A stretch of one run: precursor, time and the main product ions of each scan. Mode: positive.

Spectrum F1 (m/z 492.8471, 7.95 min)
strong (>30%): 311.296
medium (5-30%): 86.101 89.060 90.974 98.984 133.083 159.118 167.102 177.114 186.118 188.073 188.102 195.115 263.140 269.056 272.199 286.267 290.153 293.259 297.150 297.282 311.246 312.301 314.661 333.239 444.377 463.353 476.402 485.078 488.242 491.329

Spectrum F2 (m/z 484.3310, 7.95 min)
strong (>30%): 89.059 95.075 131.070 179.966 185.145 201.162 227.214 257.239 267.883 272.202 282.214 283.716 289.215 311.289 312.300 341.951 378.945 432.254 463.267 465.386 481.253 481.351 482.372
medium (5-30%): 217.095 363.239 421.243 475.694 481.321 481.558 482.520

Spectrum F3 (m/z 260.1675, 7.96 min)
strong (>30%): 260.164
medium (5-30%): 175.063
weak (<5%): 130.056 131.064 133.045 141.074 147.063 171.068 174.056 176.068 186.049 188.070 189.076

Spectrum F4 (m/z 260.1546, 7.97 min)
strong (>30%): 175.064
medium (5-30%): 142.817 146.059 147.064 148.072 155.950 173.079 176.069 188.070 189.077 258.145
weak (<5%): 113.928 118.059 133.046 134.058 162.052 163.046 171.077 177.065 202.084

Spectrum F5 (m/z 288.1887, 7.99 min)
strong (>30%): 288.193
medium (5-30%): 175.062 286.179 286.308
weak (<5%): 146.059 147.072 186.061 188.058 188.078 271.075

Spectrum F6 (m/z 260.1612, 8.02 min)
strong (>30%): 260.164
medium (5-30%): 175.062 188.072
weak (<5%): 146.061 147.066 160.075 174.060 175.143 176.069 186.056 187.054 189.075 190.089 254.765

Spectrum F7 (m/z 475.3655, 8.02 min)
strong (>30%): 311.295
medium (5-30%): 98.984 115.106 124.081 149.133 151.094 163.099 267.273 283.259 288.068 312.297 313.288 353.161 362.355 364.174 443.374 472.340 473.313
weak (<5%): 433.304

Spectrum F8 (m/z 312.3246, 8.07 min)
strong (>30%): 312.328
medium (5-30%): 95.092 182.145 194.188 238.111 239.126 310.303

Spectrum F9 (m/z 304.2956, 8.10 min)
strong (>30%): 304.298
medium (5-30%): 80.049 161.041 162.906 183.098 212.880 286.197 302.207
weak (<5%): 302.238

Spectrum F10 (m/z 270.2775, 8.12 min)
strong (>30%): 270.280
medium (5-30%): 187.112 251.205
weak (<5%): 190.009

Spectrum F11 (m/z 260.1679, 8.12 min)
strong (>30%): 175.062
medium (5-30%): 87.916 107.063 134.061 139.026 147.066 176.064 188.070 189.078 190.089
weak (<5%): 132.146 146.046 169.055 186.051 202.082 208.980 216.104 258.145

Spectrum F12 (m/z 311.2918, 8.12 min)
strong (>30%): 311.293
medium (5-30%): 88.075 125.098 215.035 268.298 270.274 309.328
weak (<5%): 111.114 256.081 295.274

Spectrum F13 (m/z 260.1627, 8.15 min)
strong (>30%): 260.165
medium (5-30%): 175.063 188.072
weak (<5%): 130.065 131.049 146.062 147.068 161.046 161.104 176.065 177.064 177.079 186.054 187.064 189.070 212.802 220.131 231.033 256.734 258.149

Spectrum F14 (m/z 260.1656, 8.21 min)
strong (>30%): 260.164
medium (5-30%): 175.061
weak (<5%): 147.070 147.193 170.058 176.066 177.053 185.963 188.067 201.071 230.248 258.148 258.276

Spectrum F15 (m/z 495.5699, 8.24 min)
strong (>30%): 495.569
medium (5-30%): 121.100 141.002 162.906 220.002 223.903 242.283 268.172 268.274 269.294 344.248 392.009 392.194 457.379 475.291 484.979 492.824
weak (<5%): 90.974 199.051 261.778 309.320 377.197 385.361 459.220 474.392 474.481 479.344 485.536 492.327 493.555 493.588 493.904

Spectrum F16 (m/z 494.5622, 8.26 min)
strong (>30%): 494.565
weak (<5%): 98.983 155.015 190.901 225.229 265.165 299.292 359.211 412.049 440.853 444.692 459.227 464.844 473.331 473.862 475.335 478.348 478.427 483.357 491.304 491.977 492.558

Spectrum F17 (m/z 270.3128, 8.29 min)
strong (>30%): 270.317
medium (5-30%): 91.054 165.100
weak (<5%): 186.059

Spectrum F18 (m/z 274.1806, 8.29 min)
strong (>30%): 274.178
medium (5-30%): 162.054 165.092 175.061 176.070
weak (<5%): 181.122 201.939

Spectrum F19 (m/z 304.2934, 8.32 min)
strong (>30%): 113.054 114.063 148.907 215.092 242.123 302.220 302.284

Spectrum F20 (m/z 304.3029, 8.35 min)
strong (>30%): 304.299
medium (5-30%): 80.050 262.795 283.259
weak (<5%): 263.140

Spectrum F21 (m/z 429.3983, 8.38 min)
strong (>30%): 109.101 127.111
medium (5-30%): 110.104 182.997 194.118 198.991 215.031 219.139 267.076 319.239 354.332 393.246 393.378 411.389 427.261 427.294 427.354
weak (<5%): 90.977 189.082 190.901 192.076 228.219 298.966 371.297 426.307 427.213

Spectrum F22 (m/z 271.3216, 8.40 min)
strong (>30%): 86.104 159.063 171.085 174.054 203.038 243.145 253.268

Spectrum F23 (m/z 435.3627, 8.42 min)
strong (>30%): 98.984
medium (5-30%): 98.964 109.101 117.000 121.047 151.073 164.085 177.090 187.104 190.874 191.101 194.997 197.015 213.003 214.006 214.984 229.000 259.125 267.089 295.298 320.865 414.131 414.352 433.086 433.234 433.291 433.365

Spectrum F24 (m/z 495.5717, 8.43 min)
strong (>30%): 495.569
medium (5-30%): 87.029 89.061 134.091 138.098 175.147 203.128 242.269 242.288 258.196 265.128 282.210 282.313 355.240 433.342 448.781 453.120 465.381 486.327
weak (<5%): 171.012 415.230 435.358 463.288 469.843 475.302 493.229

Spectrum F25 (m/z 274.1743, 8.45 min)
strong (>30%): 134.061 175.061 176.063 188.068 196.088

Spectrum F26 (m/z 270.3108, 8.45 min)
strong (>30%): 85.066 126.123 146.055 157.109 172.141 175.064 186.048 190.081 204.105 254.244

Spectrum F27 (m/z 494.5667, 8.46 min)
strong (>30%): 494.566
weak (<5%): 98.983 101.093 102.062 123.115 135.079 181.077 187.040 190.908 227.999 230.176 242.285 243.247 251.035 257.174 258.245 270.313 301.792 363.166 435.360 452.964 453.323 475.411 491.426

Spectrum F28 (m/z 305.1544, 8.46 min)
strong (>30%): 80.046 113.062 187.040 202.135 274.075 280.820 303.111 303.145 303.307

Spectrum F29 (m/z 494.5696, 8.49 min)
strong (>30%): 494.564
weak (<5%): 87.043 98.984 121.100 149.134 157.124 164.991 192.003 213.221 242.275 283.179 288.193 453.351 473.493 491.125 492.429 492.550

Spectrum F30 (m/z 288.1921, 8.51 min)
strong (>30%): 288.195
medium (5-30%): 175.062 186.057 286.173 286.311
weak (<5%): 86.104 118.067 146.054 147.067 148.069 157.961 162.053 176.066 187.054 188.071 189.082 190.083 200.065 268.274 269.295

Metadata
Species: Homo sapiens
Acquired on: maXis impact HD
Study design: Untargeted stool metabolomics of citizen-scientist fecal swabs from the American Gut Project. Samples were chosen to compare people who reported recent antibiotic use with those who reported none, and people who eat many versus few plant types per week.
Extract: 90% ethanol-water
Material: stool (fecal swab)
Method: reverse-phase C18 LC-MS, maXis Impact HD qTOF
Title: American Gut Phase 1 - Metabolomics
Repository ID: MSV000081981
